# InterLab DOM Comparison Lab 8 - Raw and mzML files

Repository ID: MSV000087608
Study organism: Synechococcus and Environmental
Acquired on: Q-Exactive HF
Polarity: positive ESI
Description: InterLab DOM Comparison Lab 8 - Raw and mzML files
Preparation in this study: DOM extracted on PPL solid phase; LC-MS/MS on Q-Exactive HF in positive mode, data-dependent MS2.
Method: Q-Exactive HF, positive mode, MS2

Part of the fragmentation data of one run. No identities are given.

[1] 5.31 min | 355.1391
No.	MZ	RelativeIntensity %
1	109.0653	28
2	142.0865	59
3	173.0961	32
4	175.0755	31
5	177.0911	26
6	189.0911	40
7	193.0862	31
8	203.0703	34
9	203.1071	36
10	205.0868	26
11	213.0908	30
12	217.0860	53
13	217.1225	28
14	221.0810	32
15	231.1016	52
16	235.0965	51
17	245.0810	40
18	245.1169	26
19	249.1122	52
20	259.0967	53
21	259.1326	27
22	263.0917	53
23	263.1279	31
24	273.1121	32
25	277.1074	82
26	277.1431	26
27	291.1227	58
28	295.1173	41
29	295.1339	27
30	305.1017	40
31	309.1318	50
32	319.1178	42
33	323.1113	61
34	337.1275	76
35	337.1614	29
36	355.1360	100

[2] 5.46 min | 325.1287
No.	MZ	RelativeIntensity %
1	109.0653	17
2	159.0805	29
3	161.0963	20
4	163.0754	19
5	173.0963	25
6	175.1120	20
7	177.0916	26
8	187.0755	27
9	187.1118	18
10	189.0909	18
11	191.0707	18
12	191.1068	22
13	201.0909	33
14	205.0862	45
15	205.1224	24
16	216.9025	49
17	219.1017	45
18	229.0859	23
19	229.1226	20
20	233.0812	32
21	233.1173	27
22	247.0964	57
23	247.1328	26
24	251.0912	20
25	261.1120	35
26	265.1069	55
27	265.1231	18
28	275.0911	29
29	275.1270	18
30	279.1225	44
31	289.1435	22
32	293.0989	40
33	307.1176	28
34	307.1325	20
35	307.1539	35
36	325.1267	100

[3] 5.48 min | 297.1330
No.	MZ	RelativeIntensity %
1	107.0860	19
2	109.0653	19
3	117.0550	22
4	119.0856	19
5	135.0805	19
6	145.1009	17
7	149.0596	18
8	149.0962	19
9	159.0805	24
10	163.0754	24
11	167.0702	27
12	173.0962	24
13	177.0548	21
14	177.0911	40
15	187.0754	19
16	191.0704	30
17	191.1067	40
18	195.1381	26
19	201.0912	20
20	205.0862	37
21	205.1224	23
22	219.0652	18
23	219.1016	57
24	220.9399	22
25	223.0966	27
26	233.0811	17
27	233.1173	25
28	237.0755	23
29	237.0906	18
30	237.1120	46
31	247.0966	32
32	251.1282	35
33	265.1069	51
34	279.1225	47
35	279.1582	17
36	297.1318	100

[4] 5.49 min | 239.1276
No.	MZ	RelativeIntensity %
1	83.0498	8
2	99.0445	8
3	105.0704	12
4	107.0495	9
5	107.0860	13
6	109.0652	20
7	119.0858	14
8	123.0443	8
9	123.0807	14
10	133.0650	10
11	133.1014	14
12	135.0805	9
13	137.0597	15
14	137.0962	12
15	147.0805	10
16	151.0754	18
17	151.1117	10
18	161.0599	11
19	161.0961	27
20	163.0754	9
21	165.0548	10
22	165.0911	18
23	167.0705	12
24	175.1117	16
25	179.0704	34
26	179.1067	59
27	181.0860	9
28	189.0910	11
29	193.0863	16
30	193.1226	33
31	203.1064	12
32	207.0652	15
33	207.1016	36
34	221.0812	12
35	221.1173	42
36	239.1267	100

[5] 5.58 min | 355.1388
No.	MZ	RelativeIntensity %
1	119.0857	26
2	147.0806	27
3	175.0756	44
4	189.0911	44
5	191.1069	27
6	193.0865	27
7	203.0711	30
8	203.1067	43
9	207.1020	31
10	213.0916	26
11	217.0858	73
12	217.1225	34
13	218.1865	51
14	221.0807	29
15	231.1016	70
16	233.1176	27
17	235.0968	50
18	245.0807	53
19	245.1173	31
20	249.1121	59
21	259.0969	59
22	259.1322	26
23	263.0915	49
24	263.1277	39
25	277.1074	100
26	291.0864	29
27	291.1229	52
28	295.1160	58
29	305.1017	64
30	309.1318	53
31	319.1176	32
32	319.1524	29
33	323.1127	69
34	337.1278	67
35	337.1640	55
36	355.1346	97

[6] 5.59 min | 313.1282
No.	MZ	RelativeIntensity %
1	109.0650	24
2	111.0444	19
3	119.0858	18
4	121.1013	20
5	123.0808	21
6	147.0807	25
7	151.0753	18
8	161.0597	19
9	163.0755	17
10	165.0912	17
11	169.0860	57
12	175.0754	38
13	177.0912	17
14	179.0707	22
15	189.0909	23
16	193.0862	42
17	203.0704	37
18	207.0652	19
19	207.1014	31
20	217.0861	25
21	220.9447	18
22	221.0809	53
23	231.0650	19
24	235.0966	61
25	249.0763	27
26	249.1135	20
27	253.1070	60
28	253.1224	31
29	263.0916	37
30	263.1279	24
31	267.1226	32
32	267.1382	22
33	281.1021	72
34	295.1172	33
35	295.1522	21
36	313.1259	100

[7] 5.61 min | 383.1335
No.	MZ	RelativeIntensity %
1	173.0960	26
2	189.0910	26
3	203.1065	23
4	213.0909	27
5	217.0860	39
6	217.1223	25
7	231.1017	36
8	233.1173	27
9	241.1219	23
10	245.0813	32
11	245.1171	34
12	259.0962	33
13	259.1333	26
14	263.0917	38
15	273.1123	32
16	277.1071	43
17	277.1437	23
18	287.0906	28
19	287.1277	38
20	291.1222	33
21	305.1012	53
22	305.1377	40
23	315.1223	22
24	319.1169	34
25	319.1523	28
26	323.1114	37
27	333.0961	27
28	333.1327	36
29	337.1271	33
30	347.1123	23
31	347.1482	30
32	351.1069	45
33	351.1422	31
34	365.1213	45
35	365.1581	48
36	383.1302	100

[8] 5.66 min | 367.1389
No.	MZ	RelativeIntensity %
1	173.0962	15
2	189.0912	16
3	201.0910	21
4	215.0705	14
5	215.1067	24
6	217.1219	14
7	219.1015	17
8	229.0860	21
9	229.1219	17
10	233.0811	16
11	243.1018	27
12	243.1382	17
13	245.1177	14
14	247.0964	27
15	247.1331	14
16	257.0812	18
17	257.1166	18
18	261.1121	29
19	271.0964	20
20	271.1323	14
21	275.0913	18
22	275.1270	22
23	289.1067	37
24	289.1436	25
25	303.1220	26
26	303.1586	23
27	307.1164	33
28	317.1023	21
29	317.1383	14
30	321.1320	27
31	321.1675	15
32	331.1534	16
33	335.1108	29
34	349.1273	40
35	349.1639	38
36	367.1357	100

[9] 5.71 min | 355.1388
No.	MZ	RelativeIntensity %
1	173.0961	30
2	175.0754	33
3	177.0909	28
4	189.0912	42
5	191.1067	30
6	201.0912	33
7	203.0705	45
8	203.1068	42
9	207.1014	32
10	217.0860	68
11	217.1223	34
12	231.1016	79
13	235.0965	53
14	245.0808	52
15	245.1178	31
16	249.0759	29
17	249.1124	58
18	259.0964	60
19	259.1330	29
20	263.0920	50
21	263.1104	30
22	263.1255	38
23	277.1071	99
24	277.1429	30
25	291.1222	53
26	295.1176	61
27	295.1344	30
28	305.1021	58
29	305.1376	30
30	309.1317	39
31	319.1190	28
32	319.1542	32
33	323.1115	62
34	337.1269	64
35	337.1635	36
36	355.1353	100

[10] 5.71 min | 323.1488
No.	MZ	RelativeIntensity %
1	147.0804	14
2	157.1011	19
3	159.0804	17
4	161.0963	17
5	173.0961	20
6	175.0755	23
7	175.1119	19
8	185.0961	20
9	187.1118	15
10	189.0909	27
11	199.1117	20
12	203.0704	26
13	203.1068	35
14	213.0911	15
15	217.0860	31
16	217.1223	35
17	219.2478	19
18	227.1070	19
19	231.1016	31
20	231.1378	16
21	235.0966	21
22	245.0806	29
23	245.1171	46
24	249.1124	20
25	259.0960	14
26	259.1329	29
27	263.0915	30
28	263.1272	36
29	273.1119	23
30	277.1073	25
31	277.1437	35
32	287.1278	21
33	291.0842	18
34	291.1203	24
35	305.1378	49
36	323.1459	100

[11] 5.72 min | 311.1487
No.	MZ	RelativeIntensity %
1	119.0860	17
2	135.0805	17
3	159.0806	19
4	161.0963	19
5	163.0755	21
6	167.0706	20
7	173.0961	25
8	175.0753	16
9	177.0910	33
10	187.1119	22
11	191.0704	27
12	191.1068	34
13	201.0912	23
14	205.0861	37
15	205.1226	28
16	215.1069	28
17	219.0656	24
18	219.1019	39
19	233.0811	37
20	233.1174	40
21	237.1123	23
22	247.0965	28
23	247.1329	29
24	251.0913	42
25	251.1064	17
26	251.1279	33
27	261.0764	17
28	261.1121	24
29	265.1070	23
30	265.1432	23
31	275.1280	22
32	279.0858	24
33	279.1227	43
34	293.1009	16
35	293.1375	45
36	311.1473	100

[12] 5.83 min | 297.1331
No.	MZ	RelativeIntensity %
1	109.0652	17
2	123.0807	12
3	135.0807	12
4	145.1012	14
5	149.0598	11
6	149.0961	13
7	159.0804	20
8	163.0754	19
9	165.0909	13
10	167.0704	13
11	173.0962	19
12	177.0910	32
13	181.0862	11
14	187.0753	13
15	191.0704	14
16	191.1067	33
17	195.1017	13
18	201.0910	19
19	205.0860	33
20	205.1224	16
21	209.1171	11
22	219.0655	12
23	219.1017	45
24	223.0963	19
25	233.0810	12
26	233.1175	22
27	237.0757	16
28	237.1123	42
29	247.0963	25
30	251.1279	24
31	261.1122	13
32	265.1065	41
33	265.1427	14
34	279.1226	44
35	279.1587	15
36	297.1320	100

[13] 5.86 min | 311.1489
No.	MZ	RelativeIntensity %
1	83.0498	17
2	107.0858	18
3	119.0859	18
4	145.1011	16
5	159.0804	17
6	159.1166	16
7	163.0755	23
8	165.0909	15
9	173.0959	21
10	177.0909	27
11	187.1118	21
12	191.0703	29
13	191.1069	37
14	205.0861	34
15	205.1224	34
16	207.1017	16
17	215.1073	26
18	219.0652	21
19	219.1015	39
20	220.9456	18
21	233.0807	27
22	233.1173	48
23	237.1122	17
24	247.0964	18
25	247.1330	30
26	251.0912	31
27	251.1061	17
28	251.1278	35
29	261.1122	34
30	265.1071	29
31	265.1434	30
32	279.0842	19
33	279.1226	41
34	293.1018	17
35	293.1380	53
36	311.1476	100

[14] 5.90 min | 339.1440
No.	MZ	RelativeIntensity %
1	123.0805	17
2	159.0806	17
3	161.0962	16
4	173.0962	30
5	175.1118	17
6	177.0908	19
7	187.0754	19
8	187.1117	21
9	189.0910	18
10	191.1068	26
11	201.0910	30
12	205.0861	27
13	205.1223	21
14	215.0699	16
15	215.1069	32
16	217.1223	17
17	219.1017	50
18	229.0862	27
19	233.0813	20
20	233.1173	41
21	243.1017	30
22	247.0964	37
23	247.1331	25
24	261.1120	67
25	265.1073	28
26	275.0911	19
27	275.1279	34
28	279.1227	56
29	289.1066	35
30	293.1375	38
31	303.1227	22
32	303.1591	19
33	307.1151	38
34	321.1338	44
35	321.1701	28
36	339.1401	100

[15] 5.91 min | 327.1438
No.	MZ	RelativeIntensity %
1	109.0653	28
2	111.0808	34
3	119.0858	28
4	133.1014	27
5	143.0854	23
6	147.0804	25
7	151.0755	24
8	155.0707	24
9	161.0961	38
10	163.0753	27
11	175.0755	42
12	179.1064	23
13	189.0910	61
14	193.0861	40
15	203.1071	42
16	207.1017	42
17	217.0862	63
18	220.9432	29
19	221.0808	44
20	221.1173	50
21	231.1017	46
22	235.0970	59
23	245.0813	24
24	249.1126	100
25	253.1072	33
26	253.1227	26
27	263.0913	37
28	263.1282	26
29	267.1027	24
30	267.1226	72
31	267.1385	26
32	277.1070	58
33	281.1382	58
34	295.1175	85
35	309.1330	61
36	327.1419	73

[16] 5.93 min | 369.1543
No.	MZ	RelativeIntensity %
1	161.0961	28
2	175.0753	37
3	189.0910	34
4	203.0703	30
5	203.1066	38
6	213.0909	35
7	217.0858	45
8	217.1223	44
9	219.1017	30
10	220.9417	36
11	227.1066	28
12	231.1016	58
13	235.0964	28
14	245.0810	36
15	245.1172	45
16	247.1338	27
17	249.1122	44
18	259.0973	55
19	259.1329	37
20	263.0923	34
21	263.1276	48
22	273.1121	72
23	277.1068	53
24	277.1438	31
25	291.1226	92
26	295.1176	32
27	305.1021	31
28	305.1379	63
29	309.1321	79
30	319.1174	60
31	323.1117	34
32	323.1472	59
33	333.1331	47
34	337.1273	80
35	351.1424	71
36	369.1515	100

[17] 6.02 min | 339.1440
No.	MZ	RelativeIntensity %
1	121.0651	15
2	123.0808	15
3	133.1013	14
4	159.0805	18
5	171.1172	16
6	173.0964	23
7	177.0913	19
8	187.1118	19
9	191.1069	23
10	201.0910	31
11	203.1066	15
12	205.0860	21
13	205.1224	19
14	215.1068	22
15	219.1016	35
16	220.0715	18
17	229.0862	24
18	233.0811	14
19	233.1174	38
20	243.1017	21
21	247.0965	31
22	247.1330	19
23	261.0775	15
24	261.1122	49
25	265.1066	20
26	275.0915	16
27	275.1280	20
28	279.1221	46
29	289.1067	27
30	293.1379	31
31	303.1227	15
32	303.1588	20
33	307.1167	39
34	321.1322	40
35	321.1687	26
36	339.1419	100

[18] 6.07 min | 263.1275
No.	MZ	RelativeIntensity %
1	105.0702	5
2	119.0859	5
3	121.0651	14
4	133.0650	5
5	133.1013	5
6	135.0805	8
7	143.0857	5
8	147.0806	6
9	147.1172	5
10	151.0755	12
11	157.1013	8
12	159.0807	5
13	161.0599	5
14	161.0962	11
15	165.0910	5
16	171.1169	5
17	175.0757	9
18	175.1119	10
19	185.0963	5
20	189.0913	11
21	189.1275	10
22	199.1117	5
23	203.0706	13
24	203.1067	24
25	216.7874	14
26	217.0858	6
27	217.1224	33
28	221.1174	6
29	231.0655	7
30	231.1016	10
31	235.0963	6
32	235.1328	14
33	245.0811	6
34	245.1173	15
35	245.1536	5
36	263.1266	100

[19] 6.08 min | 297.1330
No.	MZ	RelativeIntensity %
1	109.0652	15
2	119.0858	15
3	133.1013	18
4	135.0804	21
5	149.0961	24
6	159.0806	23
7	161.0962	19
8	163.0754	28
9	173.0961	24
10	175.1118	18
11	177.0547	16
12	177.0911	47
13	187.0757	19
14	191.0702	25
15	191.1067	37
16	195.1015	16
17	201.0910	22
18	205.0862	44
19	205.1223	18
20	209.1173	16
21	219.0656	17
22	219.1017	68
23	219.1379	17
24	220.9434	18
25	223.0963	25
26	233.1173	24
27	237.0755	21
28	237.1122	52
29	247.0966	36
30	251.0912	21
31	251.1278	30
32	265.1071	51
33	265.1422	15
34	279.1225	45
35	279.1595	22
36	297.1319	100

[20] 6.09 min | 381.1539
No.	MZ	RelativeIntensity %
1	147.1045	13
2	173.0960	15
3	187.1117	13
4	201.0910	17
5	203.1069	13
6	215.1069	20
7	219.1013	13
8	229.0864	14
9	229.1226	22
10	233.1174	13
11	243.1016	27
12	243.1379	14
13	245.1175	14
14	247.0965	14
15	257.1169	29
16	261.1119	21
17	271.0963	19
18	271.1324	16
19	275.1277	25
20	285.1122	24
21	287.2198	20
22	289.1070	22
23	289.1429	17
24	303.1223	39
25	303.1577	13
26	307.1174	13
27	317.1022	13
28	317.1379	24
29	321.1309	25
30	331.1167	25
31	335.1479	29
32	345.1333	14
33	349.1261	31
34	363.1429	38
35	363.1793	20
36	381.1529	100

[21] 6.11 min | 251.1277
No.	MZ	RelativeIntensity %
1	59.0499	6
2	93.0704	6
3	95.0497	6
4	107.0860	7
5	111.0444	8
6	119.0858	7
7	121.1013	6
8	123.0805	7
9	131.0857	7
10	133.1013	8
11	135.0807	8
12	145.1013	11
13	147.0805	6
14	149.0599	6
15	149.0962	11
16	159.0805	7
17	159.1171	6
18	163.0753	15
19	163.1116	10
20	173.0962	13
21	177.0545	6
22	177.0910	16
23	187.1120	8
24	191.0704	21
25	191.1067	29
26	205.0863	10
27	205.1225	18
28	209.1172	7
29	219.0657	12
30	219.1015	16
31	219.2024	6
32	223.0968	6
33	233.0807	8
34	233.1172	20
35	233.1535	9
36	251.1264	100

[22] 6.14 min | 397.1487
No.	MZ	RelativeIntensity %
1	201.0914	25
2	213.0910	28
3	215.1069	28
4	217.0856	26
5	217.1224	22
6	219.1018	23
7	227.1064	24
8	231.1017	28
9	241.1223	27
10	245.1171	28
11	259.0961	33
12	259.1335	25
13	263.0912	23
14	273.1119	38
15	277.1082	27
16	287.0913	35
17	287.1276	32
18	291.1221	40
19	301.1075	32
20	301.1438	35
21	305.1009	35
22	305.1376	26
23	319.1172	63
24	319.1527	33
25	333.1325	30
26	333.1685	24
27	337.1270	41
28	347.1120	40
29	347.1494	23
30	351.1438	46
31	361.1641	24
32	365.1217	44
33	365.1595	25
34	379.1374	45
35	379.1739	40
36	397.1467	100

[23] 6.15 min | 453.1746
No.	MZ	RelativeIntensity %
1	220.9461	31
2	231.1019	19
3	259.0964	21
4	269.1177	22
5	271.0963	18
6	283.1331	21
7	301.1067	21
8	301.1429	19
9	311.1277	26
10	315.1225	34
11	319.1176	19
12	325.1071	19
13	329.1015	19
14	329.1375	25
15	333.1336	18
16	339.1227	18
17	343.1177	30
18	343.1541	20
19	347.1476	23
20	357.1325	33
21	361.1270	31
22	371.1123	19
23	371.1488	22
24	375.1053	26
25	375.1427	46
26	379.1389	20
27	385.1275	21
28	389.1237	22
29	389.1597	36
30	393.1176	21
31	403.1388	32
32	407.1694	24
33	417.1539	34
34	421.1497	34
35	435.1659	32
36	453.1734	100

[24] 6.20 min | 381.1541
No.	MZ	RelativeIntensity %
1	173.0960	17
2	187.1118	14
3	201.0910	17
4	215.1066	24
5	216.7514	42
6	217.0865	14
7	229.0858	19
8	229.1222	20
9	233.1169	14
10	243.1015	31
11	243.1382	17
12	247.1332	15
13	257.1175	26
14	261.1123	23
15	271.0963	28
16	271.1327	20
17	275.1280	29
18	285.1121	25
19	285.1485	16
20	289.1064	25
21	289.1435	17
22	303.1226	44
23	303.1582	14
24	317.1009	16
25	317.1381	28
26	317.1739	15
27	321.1321	29
28	331.1175	25
29	331.1538	18
30	335.1479	30
31	345.1331	17
32	345.1692	18
33	349.1272	41
34	363.1429	43
35	363.1798	33
36	381.1528	100

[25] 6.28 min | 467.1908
No.	MZ	RelativeIntensity %
1	83.0497	24
2	215.1069	25
3	220.9447	38
4	255.1018	26
5	269.1172	24
6	297.1129	32
7	301.1061	27
8	311.1275	29
9	325.1435	24
10	329.1380	37
11	343.1178	31
12	343.1535	36
13	353.1381	25
14	357.0966	24
15	357.1325	49
16	361.1287	26
17	361.1646	26
18	371.1122	33
19	371.1487	50
20	375.1076	28
21	375.1442	46
22	385.1274	25
23	389.1227	30
24	389.1584	39
25	399.1432	24
26	403.1390	31
27	403.1745	30
28	407.1334	33
29	417.1179	36
30	417.1546	43
31	431.1705	30
32	435.1282	27
33	435.1670	28
34	449.1432	40
35	449.1808	55
36	467.1894	100

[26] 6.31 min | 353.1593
No.	MZ	RelativeIntensity %
1	159.0808	18
2	161.0961	16
3	173.0963	26
4	187.1118	20
5	189.0913	18
6	201.0911	24
7	205.0861	23
8	215.0701	21
9	215.1068	40
10	216.9688	36
11	217.0863	17
12	219.1017	20
13	229.0858	17
14	229.1224	27
15	233.0811	22
16	233.1182	22
17	243.1018	31
18	247.0957	23
19	247.1331	29
20	257.1171	30
21	261.0760	24
22	261.1121	36
23	275.0913	24
24	275.1279	46
25	279.1217	24
26	289.1434	18
27	293.1018	24
28	293.1376	37
29	303.1225	35
30	307.1536	38
31	317.1380	21
32	321.0965	20
33	321.1317	36
34	335.1125	17
35	335.1484	50
36	353.1571	100

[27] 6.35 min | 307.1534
No.	MZ	RelativeIntensity %
1	83.0498	12
2	123.0807	4
3	145.1014	5
4	157.1011	4
5	159.0805	5
6	159.1169	4
7	173.0963	6
8	177.0911	5
9	187.0755	5
10	187.1116	8
11	201.0911	6
12	201.1275	6
13	203.1064	4
14	205.0858	4
15	205.1226	5
16	215.1067	7
17	219.1018	6
18	219.1381	4
19	223.0962	5
20	229.0860	6
21	229.1222	10
22	233.1174	8
23	243.1017	4
24	243.1379	5
25	247.0969	10
26	247.1329	11
27	257.1167	4
28	261.1123	7
29	261.1484	7
30	271.1326	4
31	275.0915	5
32	275.1272	9
33	289.1057	4
34	289.1433	11
35	289.1792	5
36	307.1519	100

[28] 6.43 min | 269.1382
No.	MZ	RelativeIntensity %
1	93.0703	5
2	107.0859	7
3	121.0652	7
4	121.1014	8
5	123.0804	6
6	131.0857	5
7	135.0805	16
8	149.0600	5
9	149.0962	20
10	151.0755	5
11	153.0913	9
12	159.0806	9
13	163.0754	14
14	163.1116	10
15	165.0906	5
16	173.0963	6
17	177.0547	6
18	177.0911	33
19	181.0859	5
20	187.0755	8
21	191.0705	8
22	191.1068	21
23	195.1017	13
24	205.0861	20
25	209.0815	9
26	209.0959	6
27	209.1173	65
28	219.1015	13
29	223.1119	5
30	223.1329	9
31	233.1169	5
32	237.0769	6
33	237.1122	96
34	241.1216	5
35	251.1279	10
36	269.1364	100

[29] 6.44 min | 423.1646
No.	MZ	RelativeIntensity %
1	201.0904	10
2	213.0912	10
3	215.8383	22
4	215.8517	23
5	225.0912	10
6	229.1220	11
7	239.1064	13
8	241.1221	10
9	243.1020	12
10	257.1171	16
11	271.0968	16
12	271.1334	11
13	285.1120	22
14	285.1486	11
15	289.1433	12
16	299.1277	16
17	303.1224	19
18	313.1075	13
19	313.1433	10
20	317.1379	15
21	327.1227	17
22	331.1174	16
23	331.1524	11
24	345.1331	25
25	345.1693	11
26	359.1473	15
27	363.1432	19
28	373.1283	16
29	373.1648	10
30	377.1587	17
31	387.1428	10
32	391.1381	21
33	391.2216	19
34	405.1544	29
35	405.1907	14
36	423.1631	100

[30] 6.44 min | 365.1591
No.	MZ	RelativeIntensity %
1	157.1012	8
2	185.0964	8
3	199.1116	10
4	203.1066	10
5	213.0912	8
6	213.1272	9
7	215.1277	9
8	217.0861	8
9	217.1225	10
10	220.9502	8
11	227.1067	15
12	231.1017	10
13	231.1382	9
14	241.1223	14
15	243.1380	8
16	245.1174	15
17	255.1020	10
18	255.1378	9
19	259.0963	10
20	259.1328	16
21	269.1170	14
22	273.1118	13
23	273.1484	10
24	287.0916	9
25	287.1277	26
26	291.1226	10
27	301.1436	13
28	305.1015	11
29	305.1377	19
30	315.1222	14
31	319.1538	22
32	329.1385	10
33	333.1320	22
34	347.1487	24
35	347.1843	13
36	365.1580	100

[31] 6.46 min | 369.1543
No.	MZ	RelativeIntensity %
1	167.0705	31
2	175.0755	35
3	175.1120	30
4	187.1119	32
5	189.0910	45
6	191.1065	36
7	203.0702	32
8	203.1068	48
9	213.0910	30
10	215.1068	35
11	217.0862	42
12	217.1223	47
13	221.1171	31
14	231.1016	80
15	235.0961	37
16	245.0806	33
17	245.1172	59
18	249.1123	64
19	259.0966	84
20	263.0931	37
21	263.1279	46
22	273.1121	58
23	273.1479	31
24	277.1071	77
25	277.1431	37
26	291.1224	100
27	305.1023	34
28	305.1374	51
29	309.1329	63
30	319.1176	75
31	319.1539	33
32	323.1465	40
33	333.1320	35
34	337.1271	90
35	351.1423	81
36	369.1501	76

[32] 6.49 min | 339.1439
No.	MZ	RelativeIntensity %
1	109.0650	11
2	119.0857	11
3	145.1012	12
4	159.0805	13
5	173.0962	14
6	177.0909	12
7	187.0754	14
8	187.1117	12
9	191.1067	16
10	201.0913	18
11	205.0859	18
12	205.1224	13
13	215.1068	19
14	219.1016	28
15	229.0859	15
16	229.1223	11
17	233.0807	14
18	233.1178	29
19	243.1019	16
20	247.0964	26
21	247.1329	12
22	251.1282	11
23	261.1123	32
24	261.1491	12
25	265.1060	14
26	275.1279	13
27	275.1638	10
28	279.1217	30
29	289.1071	20
30	289.1438	13
31	293.1378	20
32	303.1588	10
33	307.1170	34
34	321.1324	20
35	321.1687	19
36	339.1410	100

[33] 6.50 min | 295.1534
No.	MZ	RelativeIntensity %
1	119.0857	10
2	133.1012	12
3	145.1012	9
4	147.0803	13
5	157.1012	10
6	158.0529	12
7	161.0961	18
8	165.0911	13
9	171.1169	10
10	175.0755	22
11	175.1115	16
12	189.0911	23
13	189.1274	20
14	193.0860	13
15	199.1120	10
16	203.0704	17
17	203.1069	24
18	207.1016	17
19	217.0861	20
20	217.1225	25
21	221.0810	15
22	221.1173	22
23	231.1018	11
24	231.1378	13
25	235.0966	33
26	235.1332	25
27	245.0808	10
28	245.1168	16
29	249.1121	16
30	249.1487	18
31	259.1330	15
32	263.0910	20
33	263.1275	29
34	277.1070	11
35	277.1433	36
36	295.1525	100

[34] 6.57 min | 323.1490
No.	MZ	RelativeIntensity %
1	119.0858	11
2	133.1014	10
3	157.1012	14
4	161.0960	15
5	171.1167	11
6	173.0962	12
7	173.1326	14
8	175.0752	12
9	175.1117	15
10	185.0963	13
11	189.0909	17
12	203.0704	13
13	203.1067	27
14	213.0909	11
15	217.0861	17
16	217.1224	30
17	218.0109	17
18	227.1067	13
19	231.1016	26
20	231.1380	16
21	235.0966	12
22	245.0813	13
23	245.1174	39
24	249.1111	13
25	259.1331	15
26	263.0925	16
27	263.1278	39
28	273.1123	20
29	277.1070	12
30	277.1433	26
31	287.1279	13
32	287.1644	12
33	291.1218	30
34	305.1381	32
35	305.1740	19
36	323.1467	100

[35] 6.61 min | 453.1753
No.	MZ	RelativeIntensity %
1	241.0862	16
2	241.1216	23
3	255.1017	18
4	269.1174	17
5	271.1327	16
6	273.1116	20
7	283.0960	16
8	283.1324	20
9	287.1277	23
10	297.1120	18
11	301.1431	16
12	311.1272	19
13	315.1226	29
14	329.1384	29
15	333.1332	20
16	343.1173	20
17	343.1541	16
18	347.1485	19
19	357.1346	28
20	357.1687	19
21	361.1272	34
22	371.1123	16
23	375.1439	38
24	375.1797	19
25	385.1275	18
26	385.1637	16
27	389.1226	22
28	389.1558	21
29	393.1543	28
30	403.1382	33
31	403.1738	21
32	407.1691	21
33	417.1908	19
34	421.1492	41
35	435.1651	37
36	453.1731	100

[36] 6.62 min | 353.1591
No.	MZ	RelativeIntensity %
1	119.0858	16
2	145.1013	16
3	173.0960	22
4	177.0910	15
5	187.1119	20
6	189.0910	16
7	191.1067	16
8	201.0909	23
9	203.1066	15
10	215.1068	32
11	218.8267	29
12	219.1015	20
13	229.0862	17
14	229.1223	23
15	233.0812	19
16	233.1174	31
17	243.1014	22
18	243.1379	14
19	247.0973	19
20	247.1333	25
21	257.1172	26
22	261.1122	38
23	275.0915	21
24	275.1278	44
25	279.1221	19
26	289.1071	20
27	289.1433	21
28	293.1012	18
29	293.1376	36
30	303.1226	33
31	307.1168	20
32	307.1532	32
33	321.0968	19
34	321.1326	41
35	335.1483	43
36	353.1575	100

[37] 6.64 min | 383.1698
No.	MZ	RelativeIntensity %
1	189.0908	40
2	199.1116	35
3	201.0909	35
4	203.1069	36
5	213.0903	33
6	217.1222	38
7	227.1067	39
8	229.1224	36
9	231.1016	48
10	235.0963	32
11	245.0812	37
12	245.1174	70
13	249.1125	30
14	259.0970	40
15	259.1331	56
16	263.1277	44
17	273.1124	57
18	277.1077	37
19	277.1432	36
20	287.1279	63
21	291.1224	57
22	305.1022	34
23	305.1380	100
24	309.1314	36
25	315.1223	31
26	319.1176	38
27	319.1530	41
28	323.1105	37
29	323.1485	41
30	333.1331	80
31	337.1624	31
32	347.1482	35
33	351.1044	43
34	351.1433	69
35	365.1590	71
36	383.1664	80

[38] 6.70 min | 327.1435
No.	MZ	RelativeIntensity %
1	107.0859	17
2	109.0650	16
3	119.0858	19
4	121.1012	16
5	123.0806	18
6	147.0804	21
7	149.0961	15
8	161.0960	19
9	165.0914	16
10	173.0964	16
11	175.0757	28
12	181.0860	15
13	189.0910	42
14	193.0862	24
15	203.1072	21
16	207.1017	49
17	217.0859	31
18	221.0813	18
19	221.1170	31
20	231.1016	27
21	235.0966	60
22	239.1068	18
23	249.1123	47
24	253.1070	30
25	253.1229	22
26	263.0922	21
27	267.1023	20
28	267.1230	100
29	267.1382	16
30	277.1073	33
31	277.1436	18
32	281.1385	30
33	281.1543	16
34	295.1178	49
35	309.1333	32
36	327.1417	79

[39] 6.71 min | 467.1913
No.	MZ	RelativeIntensity %
1	83.0497	15
2	197.0957	15
3	225.0912	14
4	227.1065	14
5	243.1014	16
6	257.1172	14
7	261.1115	14
8	269.1168	19
9	283.1327	14
10	287.1276	14
11	297.1123	14
12	311.1277	22
13	315.1219	18
14	325.1433	14
15	329.1375	22
16	339.1219	15
17	343.1176	15
18	343.1540	16
19	357.1334	23
20	361.1283	17
21	371.1493	27
22	371.1859	14
23	375.1447	27
24	385.1274	15
25	389.1591	29
26	399.1435	21
27	403.1388	14
28	403.1738	15
29	407.1331	15
30	407.1698	20
31	417.1537	28
32	421.1860	15
33	435.1646	28
34	449.1433	16
35	449.1805	28
36	467.1892	100

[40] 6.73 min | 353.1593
No.	MZ	RelativeIntensity %
1	147.0806	15
2	159.0807	16
3	161.0961	16
4	173.0960	23
5	187.1118	24
6	201.0911	23
7	203.1068	14
8	205.0860	16
9	205.1224	16
10	215.1067	40
11	219.1013	25
12	220.9552	14
13	229.0858	15
14	229.1222	31
15	233.0814	17
16	233.1173	32
17	243.1016	26
18	243.1383	14
19	247.0966	20
20	247.1329	29
21	257.1169	24
22	261.1123	33
23	275.0913	17
24	275.1277	46
25	279.1219	22
26	289.1072	18
27	289.1433	19
28	293.1014	20
29	293.1373	38
30	303.1225	31
31	307.1533	33
32	317.1380	15
33	321.1326	43
34	335.1482	43
35	335.1830	15
36	353.1571	100
